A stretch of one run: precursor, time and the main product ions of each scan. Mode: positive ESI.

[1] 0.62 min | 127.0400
84.959 <24.3> 84.991 <1.5> 86.956 <1.9> 102.966 <2.0> 120.981 <1.7> 127.040 <100.0>

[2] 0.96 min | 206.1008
104.048 <6.9> 115.053 <6.7> 118.067 <10.7> 127.037 <6.1> 133.083 <10.3> 142.066 <5.9> 143.073 <6.1> 143.994 <9.6> 144.080 <10.9> 146.061 <50.0> 159.092 <9.2> 170.057 <8.4> 188.068 <100.0> 189.074 <16.5>

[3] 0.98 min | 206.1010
106.019 <4.6> 118.067 <13.0> 123.039 <4.3> 130.064 <3.6> 130.093 <4.3> 143.072 <14.1> 144.078 <5.4> 146.061 <46.2> 147.065 <10.4> 158.081 <3.9> 170.056 <3.5> 176.985 <6.7> 188.070 <100.0> 189.075 <10.9>

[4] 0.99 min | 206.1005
105.033 <12.1> 115.053 <4.0> 118.062 <7.8> 132.082 <3.9> 144.081 <16.4> 146.059 <31.1> 147.057 <3.4> 159.093 <6.8> 165.963 <3.2> 170.058 <7.6> 188.070 <100.0> 189.073 <13.9> 190.074 <3.7> 202.098 <3.5>

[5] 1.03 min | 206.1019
118.066 <8.1> 130.068 <4.0> 132.082 <4.4> 143.072 <5.1> 144.080 <15.1> 146.059 <33.7> 147.065 <4.0> 159.092 <5.2> 160.097 <3.8> 170.064 <8.1> 188.040 <6.4> 188.070 <100.0> 189.042 <4.5> 189.072 <16.6>

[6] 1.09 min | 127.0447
81.034 <17.3> 84.959 <100.0> 86.954 <18.1> 102.963 <20.5> 103.948 <14.2> 109.023 <15.0> 111.995 <23.6> 115.053 <28.4> 117.053 <22.1>

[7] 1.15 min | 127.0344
80.057 <20.7> 82.016 <17.1> 84.048 <10.4> 84.960 <100.0> 88.959 <12.4> 99.044 <14.0> 102.972 <38.9> 112.024 <16.6> 112.953 <13.0> 114.049 <16.6>

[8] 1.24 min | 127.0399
81.035 <5.4> 82.067 <4.1> 84.961 <19.5> 103.137 <3.4> 105.016 <4.4> 108.046 <4.6> 109.031 <4.7> 127.039 <100.0>

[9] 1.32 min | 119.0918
78.986 <89.0> 90.950 <21.1> 96.997 <58.7> 119.090 <100.0>

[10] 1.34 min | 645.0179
173.079 <26.8> 200.023 <26.8> 245.934 <26.8> 276.218 <37.8> 289.954 <34.2> 382.018 <43.9> 401.351 <30.5> 420.816 <36.6> 481.991 <31.7> 493.857 <50.0> 498.321 <41.5> 589.818 <28.1> 633.816 <30.5> 645.009 <100.0>

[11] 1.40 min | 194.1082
112.078 <43.7> 128.990 <28.1> 135.045 <100.0> 142.986 <43.7> 151.954 <50.0> 154.941 <46.9>

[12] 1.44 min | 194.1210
83.951 <6.2> 103.033 <6.2> 110.011 <14.2> 110.999 <8.0> 112.086 <4.8> 128.984 <6.7> 135.042 <19.6> 159.037 <11.5> 160.990 <8.9> 166.987 <5.1> 185.955 <4.6> 188.950 <7.2> 190.970 <6.4> 194.118 <100.0>

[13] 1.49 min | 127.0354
84.962 <45.1> 86.978 <5.5> 99.046 <7.3> 100.080 <6.1> 102.971 <12.2> 109.028 <17.4> 120.979 <12.5> 127.039 <100.0>

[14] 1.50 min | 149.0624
84.962 <6.0> 85.043 <5.2> 100.990 <9.4> 104.018 <7.6> 105.033 <20.6> 124.009 <5.2> 130.084 <7.3> 132.005 <22.4> 135.032 <5.5> 139.007 <6.8> 140.957 <6.2> 149.060 <100.0>

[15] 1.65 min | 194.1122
105.034 <6.6> 107.959 <6.8> 132.084 <4.3> 135.044 <31.8> 165.005 <7.3> 170.976 <7.6> 171.960 <5.8> 172.092 <6.1> 172.956 <5.6> 174.973 <11.9> 177.121 <8.3> 178.988 <5.3> 191.034 <5.8> 194.116 <100.0>

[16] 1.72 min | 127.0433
83.049 <4.9> 84.962 <33.8> 102.970 <27.8> 127.040 <100.0>

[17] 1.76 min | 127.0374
84.961 <50.3> 102.971 <11.0> 114.024 <5.7> 124.051 <4.6> 127.040 <100.0>

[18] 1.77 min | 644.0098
259.122 <7.4> 260.840 <5.4> 266.894 <5.4> 325.767 <7.0> 330.263 <5.6> 477.884 <7.9> 485.887 <6.3> 513.450 <6.5> 518.517 <6.5> 572.581 <9.0> 577.967 <7.4> 602.033 <10.1> 641.519 <8.3> 644.019 <100.0>

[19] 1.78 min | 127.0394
84.960 <34.5> 102.967 <5.2> 127.039 <100.0>

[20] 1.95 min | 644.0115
202.009 <3.5> 335.125 <4.3> 397.023 <3.4> 399.873 <3.6> 433.533 <3.5> 478.988 <5.7> 484.515 <3.6> 494.700 <4.7> 504.788 <3.5> 586.856 <4.0> 602.040 <4.2> 622.021 <4.2> 641.026 <11.1> 644.013 <100.0>

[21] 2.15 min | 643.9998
136.037 <37.7> 223.898 <33.3> 301.942 <34.8> 333.783 <33.3> 381.828 <75.4> 406.966 <47.8> 423.085 <47.8> 433.840 <47.8> 495.002 <37.7> 531.984 <40.6> 551.969 <37.7> 571.062 <49.3> 622.029 <42.0> 641.002 <100.0>

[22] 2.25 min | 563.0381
156.014 <7.3> 271.031 <25.4> 272.034 <13.6> 290.007 <6.6> 293.012 <100.0> 294.018 <13.6> 295.008 <10.9> 311.025 <8.8> 419.182 <7.3> 435.967 <6.9> 444.806 <9.7> 513.522 <7.9> 552.005 <8.2> 560.294 <9.7>

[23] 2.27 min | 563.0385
155.904 <4.2> 156.009 <5.4> 271.034 <5.4> 272.010 <3.0> 293.014 <100.0> 294.015 <16.2> 295.010 <10.4> 363.016 <9.3> 376.355 <3.6> 411.087 <3.6> 434.523 <3.0> 464.938 <4.8> 480.912 <3.5> 519.982 <3.6>

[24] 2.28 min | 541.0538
124.014 <4.6> 140.065 <5.3> 156.012 <29.6> 186.070 <5.0> 238.891 <4.6> 271.030 <100.0> 272.035 <7.3> 273.028 <4.3> 321.195 <4.8> 463.010 <5.0> 470.008 <5.1> 471.669 <7.1> 518.975 <4.5> 519.005 <5.3>

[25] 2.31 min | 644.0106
89.061 <7.5> 201.118 <7.5> 227.166 <7.2> 303.197 <7.0> 311.201 <7.7> 388.897 <7.0> 425.345 <10.8> 440.491 <7.2> 470.489 <8.8> 497.859 <7.2> 558.560 <8.5> 575.539 <7.5> 617.978 <8.5> 644.012 <100.0>

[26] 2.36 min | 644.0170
134.964 <7.1> 140.968 <6.4> 196.064 <7.9> 224.919 <6.4> 324.943 <7.6> 338.844 <7.6> 355.040 <6.4> 510.806 <6.4> 572.766 <6.4> 591.687 <7.1> 622.027 <13.0> 641.011 <7.1> 641.500 <6.4> 644.011 <100.0>

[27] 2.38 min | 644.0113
157.027 <8.8> 215.017 <8.4> 273.942 <13.1> 307.993 <12.1> 329.953 <8.8> 365.860 <9.8> 405.028 <10.8> 461.717 <11.8> 480.575 <11.5> 492.894 <11.5> 502.881 <8.8> 602.021 <11.5> 642.313 <11.5> 644.012 <100.0>

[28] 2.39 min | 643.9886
116.072 <60.8> 138.067 <60.8> 214.071 <58.7> 302.042 <86.9> 327.068 <56.5> 385.815 <58.7> 429.194 <56.5> 431.987 <56.5> 482.841 <58.7> 493.999 <78.2> 545.694 <100.0> 609.311 <60.8> 613.528 <76.1> 640.993 <60.8>

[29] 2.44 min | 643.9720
262.841 <60.8> 287.041 <56.5> 328.000 <80.4> 332.897 <73.9> 361.977 <100.0> 386.871 <65.2> 509.982 <65.2> 520.839 <71.7> 557.976 <67.4> 562.983 <58.7> 564.457 <65.2> 579.664 <58.7> 604.704 <76.0> 641.000 <78.2>

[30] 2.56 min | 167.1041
84.961 <100.0> 85.027 <7.4> 102.968 <36.5> 109.001 <11.6> 124.091 <22.9> 125.983 <14.5> 138.988 <5.8> 143.998 <7.7> 145.060 <7.4> 147.973 <7.4> 154.046 <11.0> 162.006 <47.8> 163.014 <6.5> 167.106 <21.9>

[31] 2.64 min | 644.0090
205.087 <8.9> 211.044 <8.9> 245.948 <8.6> 328.011 <8.0> 337.107 <8.0> 355.407 <7.7> 370.167 <12.9> 406.933 <8.6> 443.092 <8.9> 448.864 <8.3> 486.003 <8.6> 493.092 <14.6> 551.439 <8.6> 644.015 <100.0>

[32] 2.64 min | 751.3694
129.052 <11.0> 138.054 <30.2> 168.064 <44.2> 186.087 <11.7> 204.087 <72.7> 234.110 <15.6> 294.183 <14.9> 366.138 <100.0> 367.138 <18.5> 433.784 <12.7> 541.875 <13.0> 545.288 <29.2> 638.716 <13.0> 670.697 <11.4>

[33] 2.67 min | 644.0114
136.922 <6.5> 210.049 <5.8> 255.872 <6.7> 268.929 <5.8> 354.346 <7.2> 388.207 <7.2> 420.940 <9.4> 436.038 <6.3> 476.882 <7.2> 486.587 <6.3> 490.480 <5.8> 620.199 <7.0> 641.009 <11.0> 644.011 <100.0>

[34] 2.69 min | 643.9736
225.989 <89.6> 260.993 <70.8> 292.348 <68.8> 329.151 <56.3> 329.852 <100.0> 330.146 <58.3> 376.937 <58.3> 398.091 <72.9> 410.049 <58.3> 432.994 <58.3> 481.945 <68.8> 529.822 <58.3> 550.637 <62.5> 603.025 <70.8>

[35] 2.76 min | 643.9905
140.985 <60.0> 211.033 <71.1> 261.995 <100.0> 324.734 <60.0> 341.244 <73.3> 363.112 <57.8> 474.526 <73.3> 515.978 <71.1> 522.448 <68.9> 563.573 <75.6> 567.931 <84.4> 602.020 <97.8> 607.783 <66.7> 641.005 <93.3>

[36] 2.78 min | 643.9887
195.005 <71.8> 241.040 <66.7> 247.936 <71.8> 256.959 <100.0> 274.095 <87.2> 366.021 <69.2> 366.885 <61.6> 420.207 <64.1> 437.254 <61.6> 459.298 <61.6> 532.882 <64.1> 533.549 <61.6> 626.324 <64.1> 626.914 <71.8>

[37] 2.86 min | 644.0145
337.102 <6.1> 364.029 <5.4> 371.090 <5.4> 385.825 <6.1> 404.940 <5.2> 474.903 <6.3> 506.545 <5.9> 540.892 <6.1> 542.788 <5.4> 551.469 <5.7> 577.474 <5.4> 640.991 <5.2> 641.505 <8.0> 644.010 <100.0>

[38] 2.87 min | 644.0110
127.060 <6.1> 158.056 <5.4> 271.941 <9.7> 303.875 <5.7> 402.937 <6.1> 434.297 <5.9> 446.838 <6.9> 455.451 <5.9> 463.444 <8.3> 570.777 <6.4> 598.304 <6.1> 633.543 <7.6> 641.012 <10.4> 644.008 <100.0>

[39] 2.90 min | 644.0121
136.076 <7.7> 138.056 <9.0> 170.999 <7.7> 218.035 <8.4> 296.868 <13.3> 411.028 <9.9> 472.320 <9.0> 487.823 <10.5> 494.871 <10.2> 548.754 <9.9> 604.978 <8.1> 613.044 <9.6> 627.396 <8.7> 644.010 <100.0>

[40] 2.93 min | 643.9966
310.190 <40.3> 320.899 <38.8> 334.936 <49.3> 384.796 <46.3> 385.114 <43.3> 415.990 <40.3> 418.965 <40.3> 495.001 <40.3> 506.787 <44.8> 525.016 <43.3> 590.077 <50.7> 590.302 <40.3> 603.036 <56.7> 641.003 <100.0>

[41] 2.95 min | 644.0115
280.934 <7.4> 331.125 <11.4> 408.096 <7.4> 462.254 <11.1> 468.446 <9.7> 472.524 <7.1> 496.501 <7.1> 512.943 <9.4> 521.157 <7.7> 551.137 <8.0> 579.751 <6.8> 595.192 <9.1> 595.903 <7.1> 644.010 <100.0>

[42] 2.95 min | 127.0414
82.073 <6.8> 84.048 <5.2> 84.961 <48.9> 86.956 <9.4> 108.046 <6.1> 120.984 <6.1> 127.040 <100.0>

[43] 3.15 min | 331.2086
82.038 <4.6> 86.086 <5.4> 87.103 <5.4> 97.104 <5.4> 126.082 <6.3> 149.058 <17.7> 169.021 <4.6> 175.147 <5.6> 229.074 <5.0> 268.945 <5.0> 297.128 <7.1> 298.108 <5.2> 329.196 <8.8> 331.208 <100.0>

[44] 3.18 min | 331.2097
123.116 <2.8> 149.059 <12.6> 199.176 <2.1> 213.078 <3.6> 222.939 <2.1> 252.009 <1.8> 252.038 <2.9> 266.131 <2.1> 290.925 <2.6> 308.983 <1.8> 313.009 <2.3> 326.905 <1.8> 329.191 <14.5> 331.209 <100.0>

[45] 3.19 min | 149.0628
83.956 <9.6> 88.012 <4.8> 105.038 <7.1> 114.089 <10.5> 117.003 <4.5> 122.019 <16.4> 132.003 <6.2> 134.054 <9.6> 149.062 <100.0>

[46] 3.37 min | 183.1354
97.969 <26.8> 107.022 <12.2> 111.113 <7.6> 113.972 <23.0> 116.004 <8.7> 149.054 <9.9> 156.140 <23.9> 159.969 <24.8> 161.105 <9.3> 162.002 <7.9> 162.029 <9.0> 172.056 <8.5> 179.110 <7.9> 183.134 <100.0>

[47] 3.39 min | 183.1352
97.965 <7.5> 113.964 <25.6> 131.974 <10.7> 133.988 <7.0> 141.958 <12.9> 142.922 <6.5> 154.026 <8.2> 155.983 <7.2> 156.137 <18.2> 159.969 <31.8> 161.970 <7.0> 176.984 <16.2> 179.108 <6.5> 183.135 <100.0>

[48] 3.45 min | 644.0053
290.035 <7.0> 328.954 <8.8> 335.177 <6.7> 359.803 <6.7> 413.453 <10.3> 414.074 <8.3> 423.929 <6.7> 507.973 <9.9> 513.865 <7.2> 515.214 <7.6> 525.453 <7.6> 560.008 <8.1> 568.536 <6.7> 644.013 <100.0>

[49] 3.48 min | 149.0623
88.015 <11.1> 88.968 <5.2> 99.046 <6.5> 107.063 <7.2> 113.962 <5.5> 119.998 <6.8> 121.062 <8.8> 123.012 <9.4> 125.038 <9.4> 130.082 <10.7> 132.006 <8.5> 132.101 <9.4> 138.039 <10.7> 149.059 <100.0>

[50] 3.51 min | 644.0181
192.889 <10.6> 275.892 <10.3> 287.094 <8.5> 311.991 <8.2> 333.932 <8.2> 401.115 <7.9> 478.090 <8.5> 504.322 <8.2> 520.274 <9.4> 560.993 <14.4> 640.273 <9.4> 641.334 <8.8> 641.549 <16.5> 644.014 <100.0>

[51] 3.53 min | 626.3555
393.965 <3.8> 541.008 <5.7> 622.025 <3.6> 622.052 <3.9> 623.032 <100.0> 623.847 <3.2> 624.031 <22.3> 626.357 <10.3>

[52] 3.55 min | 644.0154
188.104 <8.9> 192.916 <10.4> 237.027 <10.7> 339.223 <9.5> 351.237 <8.9> 366.903 <8.9> 464.230 <10.1> 476.942 <10.4> 504.977 <9.5> 516.217 <11.3> 575.854 <10.7> 623.969 <9.2> 636.865 <16.6> 644.014 <100.0>

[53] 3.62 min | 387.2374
142.998 <13.7> 146.998 <20.3> 185.059 <9.5> 187.006 <18.3> 218.050 <9.1> 230.913 <10.0> 278.921 <10.0> 281.109 <9.1> 295.135 <10.8> 305.261 <11.6> 334.017 <14.9> 347.092 <11.6> 355.019 <11.6> 387.235 <100.0>

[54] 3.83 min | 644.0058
236.956 <10.9> 342.938 <7.8> 361.709 <8.9> 371.454 <9.2> 377.830 <11.5> 452.810 <10.3> 455.250 <8.4> 544.084 <10.3> 568.931 <7.8> 582.513 <7.8> 593.039 <7.8> 609.334 <9.8> 640.938 <8.9> 644.010 <100.0>

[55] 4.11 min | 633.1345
89.060 <82.4> 102.072 <27.8> 117.094 <23.1> 124.082 <32.0> 133.085 <100.0> 146.096 <27.5> 155.099 <31.1> 157.084 <16.0> 168.106 <23.7> 177.112 <72.5> 199.129 <25.9> 221.136 <35.0> 223.149 <21.5> 265.165 <18.2>

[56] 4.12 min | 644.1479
80.058 <31.6> 89.060 <88.4> 102.067 <15.5> 124.080 <33.7> 133.086 <54.5> 146.094 <12.8> 155.098 <11.6> 168.105 <11.2> 177.113 <100.0> 190.121 <17.8> 199.123 <17.4> 221.141 <29.5> 251.148 <10.5> 558.788 <10.5>

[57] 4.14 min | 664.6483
89.059 <100.0> 102.068 <24.6> 124.079 <19.5> 133.087 <54.9> 146.091 <18.0> 155.098 <18.0> 166.092 <22.8> 177.110 <52.2> 188.110 <16.2> 199.128 <33.0> 221.140 <27.9> 232.126 <16.8> 243.151 <21.6> 265.168 <18.3>

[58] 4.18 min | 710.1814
80.056 <26.9> 87.045 <30.9> 89.062 <57.4> 102.070 <22.7> 124.081 <23.9> 133.086 <100.0> 146.094 <17.5> 175.097 <20.4> 177.111 <69.5> 190.118 <17.6> 219.122 <20.1> 221.139 <61.1> 243.148 <44.3> 265.168 <27.8>

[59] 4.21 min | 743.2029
87.046 <15.0> 89.061 <78.9> 117.092 <20.3> 124.082 <24.2> 133.086 <100.0> 146.096 <18.5> 168.109 <22.1> 177.113 <74.8> 188.102 <13.2> 199.126 <27.8> 221.140 <48.9> 243.154 <33.0> 265.163 <31.2> 309.186 <16.2>

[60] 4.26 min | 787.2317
87.047 <24.0> 89.061 <100.0> 117.090 <17.6> 133.086 <82.6> 146.094 <24.8> 168.108 <18.6> 175.097 <21.0> 177.112 <89.7> 199.126 <16.6> 212.129 <22.2> 221.138 <43.0> 232.131 <23.2> 265.167 <32.9> 309.193 <26.1>

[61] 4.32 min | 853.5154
87.042 <15.9> 89.060 <68.8> 124.081 <28.4> 133.085 <100.0> 146.093 <31.7> 177.113 <68.8> 199.126 <50.6> 221.140 <28.6> 243.152 <22.3> 265.164 <16.1> 309.191 <15.3> 387.234 <15.9> 851.798 <14.6> 853.503 <18.9>

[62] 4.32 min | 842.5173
89.059 <100.0> 102.063 <17.1> 124.083 <21.9> 125.088 <13.5> 133.085 <55.2> 159.102 <21.6> 177.114 <23.9> 190.119 <37.1> 199.124 <21.6> 221.136 <31.9> 276.159 <17.1> 462.015 <11.9> 522.102 <14.2> 594.022 <15.8>

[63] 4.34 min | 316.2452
85.028 <17.8> 131.081 <4.1> 149.057 <98.5> 150.060 <9.9> 158.921 <4.1> 196.963 <6.7> 201.010 <4.9> 257.177 <9.6> 258.173 <4.4> 276.940 <4.4> 282.962 <4.2> 295.021 <4.6> 305.843 <5.7> 316.247 <100.0>

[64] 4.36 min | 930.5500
80.055 <19.1> 89.059 <100.0> 117.093 <17.0> 124.078 <18.8> 131.069 <28.0> 133.085 <90.6> 168.110 <22.0> 177.108 <84.0> 190.114 <27.5> 219.116 <19.9> 221.134 <33.3> 234.143 <20.2> 243.151 <26.4> 265.158 <39.0>

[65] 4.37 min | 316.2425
85.027 <36.3> 86.032 <10.1> 105.038 <8.2> 136.006 <5.0> 149.056 <27.0> 150.059 <11.6> 168.101 <5.6> 190.957 <4.8> 202.149 <4.8> 231.103 <4.5> 236.043 <4.5> 255.153 <4.3> 256.153 <5.0> 316.242 <100.0>

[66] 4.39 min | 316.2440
85.028 <82.0> 144.101 <8.5> 149.059 <71.2> 149.158 <11.7> 150.057 <16.5> 155.140 <13.9> 188.956 <9.8> 229.158 <8.2> 241.002 <9.8> 257.169 <19.9> 273.202 <12.0> 286.088 <11.4> 291.949 <12.0> 316.242 <100.0>

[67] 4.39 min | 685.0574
87.040 <14.9> 89.059 <60.5> 133.083 <100.0> 144.074 <30.1> 146.091 <35.1> 166.088 <46.4> 175.090 <23.7> 177.108 <50.3> 178.113 <17.3> 188.100 <21.0> 210.113 <22.9> 221.128 <23.5> 232.126 <21.0> 254.139 <14.7>

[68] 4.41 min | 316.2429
85.028 <66.3> 105.033 <13.3> 109.106 <8.9> 144.103 <12.0> 146.005 <7.8> 149.057 <53.0> 155.144 <9.7> 173.153 <8.1> 230.997 <7.6> 241.957 <7.6> 257.172 <17.7> 258.190 <9.9> 310.964 <8.9> 316.245 <100.0>

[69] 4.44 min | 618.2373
80.056 <35.0> 89.060 <84.2> 124.080 <36.4> 133.085 <100.0> 144.076 <18.3> 168.111 <27.5> 177.113 <86.7> 188.103 <22.8> 210.116 <22.0> 221.138 <37.0> 455.988 <19.4> 475.997 <24.0> 540.007 <40.3> 558.015 <18.9>

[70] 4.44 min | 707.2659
87.046 <23.9> 89.060 <100.0> 117.091 <24.6> 124.081 <21.3> 133.085 <96.9> 146.096 <20.4> 155.099 <20.2> 166.090 <28.4> 168.108 <26.3> 175.098 <18.5> 177.112 <79.1> 219.117 <19.4> 221.138 <37.9> 265.171 <22.9>

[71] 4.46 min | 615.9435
87.044 <20.3> 89.061 <63.7> 102.069 <43.8> 117.091 <16.2> 124.082 <53.7> 133.086 <100.0> 146.093 <28.1> 155.099 <22.7> 166.090 <13.7> 168.110 <17.2> 177.113 <76.6> 190.123 <17.3> 199.128 <17.1> 221.141 <22.0>

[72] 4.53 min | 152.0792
97.991 <16.5> 106.035 <20.5> 120.058 <18.2> 123.044 <30.1> 129.067 <100.0> 130.070 <25.6> 133.046 <14.8> 133.056 <18.8> 135.052 <14.2> 138.027 <18.8> 138.068 <58.0> 141.064 <14.2> 150.076 <31.8> 152.080 <23.9>

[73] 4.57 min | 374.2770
145.102 <5.4> 159.116 <4.7> 185.133 <3.2> 199.147 <4.2> 213.164 <5.7> 227.180 <3.6> 239.179 <6.4> 245.153 <6.0> 254.203 <5.3> 337.251 <5.8> 355.263 <100.0> 356.266 <26.4> 357.270 <3.4> 374.277 <9.9>

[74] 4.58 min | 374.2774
145.101 <4.8> 159.116 <4.7> 185.133 <4.6> 199.147 <4.5> 213.162 <6.8> 227.179 <3.9> 239.180 <10.0> 245.154 <6.3> 254.204 <5.2> 273.185 <4.1> 337.254 <5.2> 355.263 <100.0> 356.267 <27.3> 374.278 <8.3>

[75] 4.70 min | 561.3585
85.099 <9.9> 89.060 <12.9> 101.095 <11.8> 120.069 <12.9> 127.111 <9.5> 133.085 <11.4> 302.857 <11.4> 359.241 <9.1> 380.102 <13.7> 435.656 <12.2> 448.297 <10.3> 499.960 <15.2> 513.347 <15.6> 561.359 <100.0>

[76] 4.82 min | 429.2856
85.031 <20.8> 119.060 <9.5> 166.075 <10.2> 250.944 <8.5> 288.950 <9.5> 329.032 <12.6> 351.344 <10.5> 359.303 <8.8> 364.887 <10.2> 369.017 <12.9> 382.200 <8.8> 395.326 <11.2> 399.011 <9.2> 429.280 <100.0>

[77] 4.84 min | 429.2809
115.003 <7.0> 144.102 <7.3> 158.969 <7.8> 176.052 <6.2> 194.987 <6.8> 211.088 <6.2> 232.998 <14.6> 237.978 <8.9> 283.020 <9.4> 285.265 <8.1> 369.079 <8.9> 387.238 <7.6> 389.066 <6.5> 429.282 <100.0>

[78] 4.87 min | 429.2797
101.057 <10.1> 109.102 <9.1> 177.003 <9.1> 239.183 <22.3> 287.084 <10.8> 293.144 <9.1> 297.964 <8.4> 337.936 <12.5> 375.123 <13.2> 387.070 <14.9> 397.995 <10.5> 409.069 <8.4> 413.310 <10.1> 429.284 <100.0>

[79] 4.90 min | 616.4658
175.135 <46.8> 212.916 <49.1> 245.943 <38.5> 246.920 <78.7> 247.929 <48.5> 265.942 <39.6> 331.949 <53.3> 351.961 <44.4> 384.333 <39.6> 393.964 <40.2> 415.971 <42.6> 455.987 <39.1> 475.993 <55.6> 540.009 <100.0>

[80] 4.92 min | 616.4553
175.132 <58.1> 243.940 <84.4> 244.924 <35.6> 245.938 <100.0> 246.923 <62.5> 247.935 <39.4> 263.938 <38.1> 287.948 <85.0> 311.946 <34.4> 331.954 <65.6> 475.995 <45.6> 540.004 <72.5> 558.021 <71.9> 616.462 <81.2>

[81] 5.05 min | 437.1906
117.991 <4.6> 118.006 <4.6> 167.034 <4.4> 174.119 <6.1> 189.817 <5.9> 244.981 <4.8> 319.934 <5.3> 322.117 <4.4> 356.000 <4.4> 362.674 <4.4> 391.154 <5.2> 394.021 <6.1> 435.246 <5.7> 437.192 <100.0>

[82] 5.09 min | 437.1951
174.056 <2.7> 197.095 <2.8> 227.018 <3.2> 268.997 <3.1> 270.100 <3.0> 290.076 <2.8> 329.204 <3.4> 330.891 <2.8> 375.990 <3.4> 383.184 <2.8> 383.826 <3.0> 384.068 <2.8> 415.246 <2.8> 437.196 <100.0>

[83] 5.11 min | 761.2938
198.116 <5.6> 211.123 <10.0> 225.098 <4.6> 241.137 <20.7> 299.139 <100.0> 300.134 <8.3> 300.165 <6.9> 458.164 <5.3> 475.172 <96.5> 476.183 <30.7> 477.180 <6.0> 583.256 <10.7> 759.289 <7.2> 761.298 <12.4>

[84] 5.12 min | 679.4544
162.928 <5.1> 217.041 <4.2> 309.335 <5.1> 337.165 <3.9> 338.097 <4.1> 499.256 <4.1> 514.071 <4.1> 520.654 <4.1> 580.972 <4.9> 616.998 <4.4> 640.031 <5.1> 652.065 <6.0> 677.078 <6.1> 679.459 <100.0>

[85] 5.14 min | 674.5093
146.094 <100.0> 175.042 <66.7> 232.934 <71.8> 233.168 <61.5> 252.875 <71.8> 299.126 <64.1> 309.218 <61.5> 509.148 <64.1> 534.320 <66.7> 549.221 <69.2> 573.143 <69.2> 635.045 <79.5> 652.018 <79.5> 674.515 <64.1>

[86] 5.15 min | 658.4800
99.080 <14.5> 101.096 <8.8> 117.091 <100.0> 118.098 <20.2> 175.133 <31.9> 233.169 <35.3> 245.993 <8.8> 251.192 <9.1> 292.158 <8.5> 292.230 <9.8> 319.199 <9.5> 456.828 <10.4> 466.344 <9.5> 559.350 <12.0>

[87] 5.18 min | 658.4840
99.080 <10.3> 116.950 <10.9> 117.092 <100.0> 124.081 <11.8> 159.923 <11.5> 175.133 <47.0> 176.118 <15.0> 209.118 <10.3> 233.176 <62.9> 251.134 <11.2> 291.208 <11.8> 367.268 <11.8> 429.120 <11.5> 618.013 <11.5>

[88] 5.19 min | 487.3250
137.135 <9.7> 144.084 <6.8> 146.058 <6.6> 162.111 <12.9> 209.038 <7.3> 238.978 <6.8> 243.149 <6.8> 314.868 <7.0> 374.076 <6.3> 441.887 <7.5> 450.201 <7.3> 468.440 <7.0> 469.266 <6.8> 487.327 <100.0>

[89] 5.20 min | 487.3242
173.083 <7.8> 175.117 <7.6> 195.133 <7.1> 229.046 <7.1> 237.083 <8.1> 258.121 <7.8> 357.270 <7.6> 413.243 <11.0> 446.966 <8.1> 447.221 <14.4> 448.214 <8.3> 450.269 <9.8> 485.163 <7.6> 487.322 <100.0>

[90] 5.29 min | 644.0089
109.028 <8.6> 287.184 <8.9> 312.307 <10.8> 428.104 <8.6> 462.008 <10.2> 562.965 <8.6> 593.097 <8.9> 600.039 <9.3> 605.545 <9.9> 624.067 <9.9> 624.367 <9.3> 638.185 <10.8> 641.353 <8.6> 644.012 <100.0>

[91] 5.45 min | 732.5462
117.093 <15.2> 118.094 <11.4> 175.135 <18.6> 233.025 <11.9> 233.137 <15.7> 297.937 <11.9> 309.039 <22.4> 317.169 <13.3> 330.823 <11.4> 576.734 <13.3> 601.218 <15.7> 715.515 <11.4> 729.248 <19.5> 732.539 <100.0>

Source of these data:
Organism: Homo sapiens
Acquired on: impact
Sample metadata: material: feces; clinical group: healthy; time: day 24; extract: ethanol-water (9:1); method: C18 reverse phase, ESI positive, Maxis Impact HD
Dataset: Malawi Legume Study
Accession: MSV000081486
